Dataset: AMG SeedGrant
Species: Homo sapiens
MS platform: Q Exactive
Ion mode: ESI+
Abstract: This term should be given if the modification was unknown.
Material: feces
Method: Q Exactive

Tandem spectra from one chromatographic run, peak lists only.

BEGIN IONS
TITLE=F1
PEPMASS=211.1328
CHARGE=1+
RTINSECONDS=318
147.1167 100
193.1222 83
133.1012 55
211.1325 42
165.1273 36
175.1117 15
155.1065 13
105.0703 13
137.0597 12
151.1116 10
151.0752 10
141.0546 9
81.0704 9
91.0546 8
155.0704 7
95.0859 7
93.0703 6
137.0961 6
119.0854 6
109.0653 5
107.0859 5
131.0856 4
END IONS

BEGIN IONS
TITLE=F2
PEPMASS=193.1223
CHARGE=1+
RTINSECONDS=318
147.1167 100
133.1012 89
193.1222 73
105.0703 23
175.1116 22
91.0547 21
137.0598 17
119.0857 16
81.0704 14
151.1116 12
165.1271 12
151.0754 11
109.0652 11
97.0653 8
93.0705 8
79.0547 7
107.0858 6
95.0860 6
131.0858 3
95.0495 2
149.0962 2
123.1169 2
END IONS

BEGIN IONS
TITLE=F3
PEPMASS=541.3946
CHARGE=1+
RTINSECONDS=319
117.0912 100
175.1327 55
233.1746 25
115.0761 12
133.0865 8
89.0605 7
541.3900 6
447.3450 4
242.1844 3
99.0810 3
177.1124 3
291.2167 3
157.1229 3
251.1864 2
87.0448 2
241.1791 2
195.2328 2
215.1262 2
340.1320 2
143.8417 2
81.0707 2
83.8663 2
END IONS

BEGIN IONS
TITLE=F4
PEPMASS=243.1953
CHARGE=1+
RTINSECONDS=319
183.1742 100
95.0859 73
109.1014 72
165.1637 64
83.0860 27
81.0704 17
123.1169 15
97.1015 10
189.1639 9
207.1738 5
133.1008 4
225.1852 3
119.0857 3
147.1166 3
197.1899 2
163.1482 2
165.1267 2
121.1015 2
161.1323 1
END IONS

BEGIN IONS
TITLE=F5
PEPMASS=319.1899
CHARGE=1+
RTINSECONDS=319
165.0908 100
301.1797 82
319.1892 50
283.1686 44
203.1063 29
149.0958 13
177.0909 10
273.1497 9
291.1595 7
205.1215 6
189.0908 6
255.1742 6
273.1847 6
301.2136 5
125.0960 5
194.1175 3
121.1010 3
191.1066 3
93.0703 3
97.1017 2
95.0859 2
137.0596 2
END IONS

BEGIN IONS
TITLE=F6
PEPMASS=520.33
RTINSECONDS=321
133.0859 100
89.0601 81
503.3058 78
177.1118 42
520.3368 27
203.1430 27
145.1010 20
323.1847 18
383.2037 17
443.2242 15
185.1324 12
263.1618 12
87.0448 8
283.1765 7
221.1382 7
157.1012 4
459.2800 4
161.1323 3
327.2001 3
95.0858 2
239.1493 2
175.0974 2
END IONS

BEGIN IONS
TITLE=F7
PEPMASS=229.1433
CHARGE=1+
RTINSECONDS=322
193.1222 100
147.1167 85
133.1012 52
109.1015 38
211.1327 31
165.1275 28
175.1117 20
123.1169 14
95.0860 11
81.0703 10
137.0595 10
151.1116 8
105.0703 7
151.0754 7
91.0548 7
155.0704 6
107.0858 6
121.1012 5
83.0862 5
79.0547 5
229.1410 5
85.0654 3
END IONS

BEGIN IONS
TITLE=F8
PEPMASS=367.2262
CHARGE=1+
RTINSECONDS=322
367.2266 100
321.2206 64
231.1378 50
349.2161 23
173.0960 17
185.1324 16
331.2044 12
155.0704 8
213.1277 7
147.1167 6
225.1280 6
149.0962 6
161.1325 5
227.1423 3
309.1859 3
187.1481 2
263.1807 2
135.0809 2
145.1011 2
171.0802 2
239.1437 2
81.0705 2
END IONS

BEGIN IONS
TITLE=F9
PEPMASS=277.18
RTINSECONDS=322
137.0596 100
277.1796 37
231.1741 19
249.1846 14
135.1168 14
121.1015 13
111.0443 13
203.1795 12
147.1165 10
161.0959 8
81.0704 7
93.0703 7
95.0859 7
161.1325 7
107.0860 6
175.1122 6
133.1012 6
259.2045 6
149.1325 6
109.1015 5
123.1168 5
171.1167 4
END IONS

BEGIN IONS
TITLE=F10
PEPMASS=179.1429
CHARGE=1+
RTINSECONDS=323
179.1428 100
95.0859 74
161.1324 54
81.0704 29
121.1014 28
119.0857 19
109.1014 17
93.0703 12
133.1009 12
155.9745 11
105.0699 11
79.0549 8
135.1169 8
107.0856 8
151.1482 7
91.0546 7
83.0861 6
137.0960 2
111.0802 2
123.0801 2
123.1176 1
89.0604 1
END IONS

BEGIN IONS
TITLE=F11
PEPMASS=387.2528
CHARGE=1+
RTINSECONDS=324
369.2420 100
323.2365 63
351.2313 29
387.2522 22
333.2207 11
97.0651 11
109.0650 8
145.1010 5
305.2256 5
147.0803 5
199.1479 4
209.1321 4
173.0960 4
227.1430 3
211.1479 3
227.1788 3
293.1894 2
311.2004 2
121.0648 2
197.1319 2
223.1480 2
177.1270 2
END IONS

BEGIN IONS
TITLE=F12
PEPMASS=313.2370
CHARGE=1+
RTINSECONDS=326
295.2262 100
277.2157 62
133.1011 16
95.0858 16
135.1168 14
105.0703 12
81.0704 10
93.0702 10
193.1222 10
259.2055 9
121.1014 9
147.1165 8
139.1117 8
109.1011 8
119.0856 8
137.0961 5
181.1217 5
189.1112 5
111.0807 4
91.0546 4
175.1108 4
249.2206 4
END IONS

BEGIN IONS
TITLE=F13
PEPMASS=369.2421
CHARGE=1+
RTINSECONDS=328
323.2364 100
369.2420 90
351.2313 33
305.2255 10
333.2203 10
145.1010 10
199.1480 9
97.0651 8
209.1323 6
109.0651 5
213.1637 4
227.1430 4
211.1482 4
197.1323 3
311.1996 3
227.1788 3
163.1113 3
223.1482 3
195.1169 3
95.0859 3
293.1898 2
177.1273 2
END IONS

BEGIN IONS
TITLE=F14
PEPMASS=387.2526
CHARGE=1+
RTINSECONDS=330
369.2418 100
323.2363 55
351.2313 23
387.2534 21
97.0652 10
109.0650 8
333.2216 7
305.2263 5
145.1013 4
147.1170 3
293.1900 3
209.1329 3
311.2007 3
199.1486 3
227.1799 2
211.1488 2
241.1591 2
237.1639 1
215.1438 1
227.1438 1
309.2238 1
END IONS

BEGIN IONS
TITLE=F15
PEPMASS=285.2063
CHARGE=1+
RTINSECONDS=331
249.1847 100
99.0808 70
225.1846 64
267.1952 53
133.1012 33
189.1638 30
151.1115 29
203.1792 24
231.1744 19
156.0111 18
207.1742 17
135.0809 12
93.0700 11
141.1275 11
109.1014 11
107.0858 11
107.0493 10
123.1170 9
91.0546 9
81.0704 9
119.0855 9
95.0860 8
END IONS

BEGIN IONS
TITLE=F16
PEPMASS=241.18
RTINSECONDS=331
241.1794 100
141.1272 42
181.1584 36
81.0704 10
123.1168 8
177.1635 7
121.1012 6
199.1690 5
95.0859 4
111.0442 3
223.1689 3
163.1478 3
135.1167 2
107.0857 2
93.0702 2
195.1739 2
79.0547 1
205.1585 1
83.0860 1
83.0496 1
187.1477 1
109.1014 1
END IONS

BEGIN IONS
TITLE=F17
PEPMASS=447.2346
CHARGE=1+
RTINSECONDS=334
447.2350 100
429.2993 32
411.2889 5
133.0650 5
269.1892 2
147.1167 2
393.2780 2
109.1015 1
149.1317 1
119.0857 1
89.0602 1
END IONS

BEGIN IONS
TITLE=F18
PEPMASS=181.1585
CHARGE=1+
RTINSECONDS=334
163.1479 100
181.1585 94
107.0857 29
83.0860 28
81.0704 28
97.1015 28
121.1013 27
95.0859 20
93.0703 15
97.0652 12
109.1014 12
111.0806 11
135.1167 9
123.1170 9
125.0961 7
85.0652 6
79.0547 6
83.0496 4
111.1170 4
137.1325 3
139.1115 3
99.0808 2
END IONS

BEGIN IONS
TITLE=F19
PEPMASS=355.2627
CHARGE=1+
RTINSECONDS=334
355.2627 100
309.2570 19
337.2519 17
215.1792 6
245.1533 5
319.2416 5
259.1691 4
147.1167 4
145.1008 3
161.1325 3
213.1633 3
109.1013 3
149.1325 3
199.1478 3
201.1635 3
135.1166 3
121.1014 3
327.2675 3
273.1850 2
95.0859 2
175.1480 2
159.1164 2
END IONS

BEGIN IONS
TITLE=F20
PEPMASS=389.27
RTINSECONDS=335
389.2690 100
371.2574 24
353.2469 23
109.0650 14
97.0651 13
335.2364 13
325.2515 5
177.1273 2
147.1166 2
257.1894 2
307.2414 2
123.0804 2
317.2257 2
229.1585 2
243.1738 2
275.2010 2
231.1740 1
239.1786 1
211.1479 1
121.0646 1
159.1171 1
213.1631 1
END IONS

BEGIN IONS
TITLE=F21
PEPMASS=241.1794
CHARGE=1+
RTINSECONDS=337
241.1794 100
141.1272 45
181.1584 33
81.0704 11
123.1170 9
177.1636 7
121.1014 6
111.0442 4
223.1685 3
95.0859 3
199.1690 3
93.0702 3
107.0858 3
163.1482 3
127.0755 3
135.1162 2
195.1744 2
83.0497 1
97.1012 1
79.0546 1
83.0859 1
129.0545 1
END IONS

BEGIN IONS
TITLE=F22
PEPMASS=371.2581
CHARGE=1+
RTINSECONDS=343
325.2519 100
371.2589 42
353.2467 37
215.1790 22
335.2362 16
89.0601 10
133.0859 10
261.1849 6
231.1738 5
229.1577 5
307.2413 5
243.1738 5
211.1481 5
213.1637 4
147.1167 4
177.1125 4
107.0859 3
119.0858 3
217.1583 3
123.0808 3
95.0859 3
199.1479 3
END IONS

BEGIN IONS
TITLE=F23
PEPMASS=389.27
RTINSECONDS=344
325.2520 100
371.2574 66
353.2468 33
215.1792 12
389.2689 11
335.2361 10
231.1739 5
229.1581 4
213.1637 3
243.1741 3
307.2412 2
261.1845 2
211.1475 2
123.0805 2
217.1582 2
107.0856 2
171.1377 2
225.1635 2
147.1167 2
95.0860 1
109.1012 1
121.1013 1
END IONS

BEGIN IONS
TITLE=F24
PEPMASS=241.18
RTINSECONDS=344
241.1793 100
141.1272 41
181.1585 41
163.1479 31
81.0704 18
123.1169 12
121.1012 11
107.0858 10
95.0859 8
223.1692 6
135.1168 6
177.1636 6
83.0861 6
93.0702 6
181.1230 6
99.0809 5
85.0653 5
199.1687 4
109.1013 4
97.1014 4
125.0959 4
87.0810 3
END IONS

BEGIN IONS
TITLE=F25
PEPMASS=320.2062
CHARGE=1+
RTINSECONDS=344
123.1169 100
243.1588 49
81.0704 24
183.1378 18
END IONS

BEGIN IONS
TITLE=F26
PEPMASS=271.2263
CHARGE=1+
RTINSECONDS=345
211.2054 100
193.1949 56
95.0859 53
109.1014 36
97.1016 35
123.1169 31
111.1171 28
137.1324 26
81.0704 23
83.0861 15
217.1951 8
151.1481 7
253.2159 6
235.2052 5
133.1013 4
147.1163 2
125.1324 2
135.1168 2
121.1013 2
175.1484 2
119.0856 1
85.1019 1
END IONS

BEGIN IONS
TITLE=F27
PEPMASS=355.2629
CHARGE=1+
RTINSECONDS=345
355.2628 100
309.2572 63
145.1011 12
337.2521 11
149.1323 6
245.1533 4
199.1477 3
215.1790 2
259.1692 2
319.2414 2
147.1166 2
163.1480 2
201.1634 2
213.1633 2
159.1165 2
107.0857 2
227.1429 1
161.1319 1
121.1014 1
227.1780 1
81.0705 1
135.1169 1
END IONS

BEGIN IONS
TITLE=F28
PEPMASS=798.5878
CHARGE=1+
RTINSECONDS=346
391.2837 100
373.2732 41
355.2626 19
309.2570 12
408.3101 9
337.2520 5
END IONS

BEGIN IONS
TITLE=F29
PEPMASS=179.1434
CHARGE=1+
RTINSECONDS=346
179.1427 100
93.0703 22
95.0861 20
123.0804 14
109.1015 14
137.1322 13
121.1014 12
161.1321 12
81.0704 10
135.1166 10
107.0856 8
155.9746 8
119.0856 8
137.0959 8
109.0651 6
151.1483 6
95.0498 5
123.1168 4
105.0699 3
79.0545 3
133.1010 2
85.0652 2
END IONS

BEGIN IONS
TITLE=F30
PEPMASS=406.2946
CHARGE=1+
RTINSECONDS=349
371.2576 100
389.2681 42
325.2520 35
353.2469 13
149.1323 7
335.2365 4
147.1167 4
406.2954 3
269.1743 2
329.1956 2
307.2416 2
209.1530 2
145.1012 2
165.1273 1
107.0858 1
END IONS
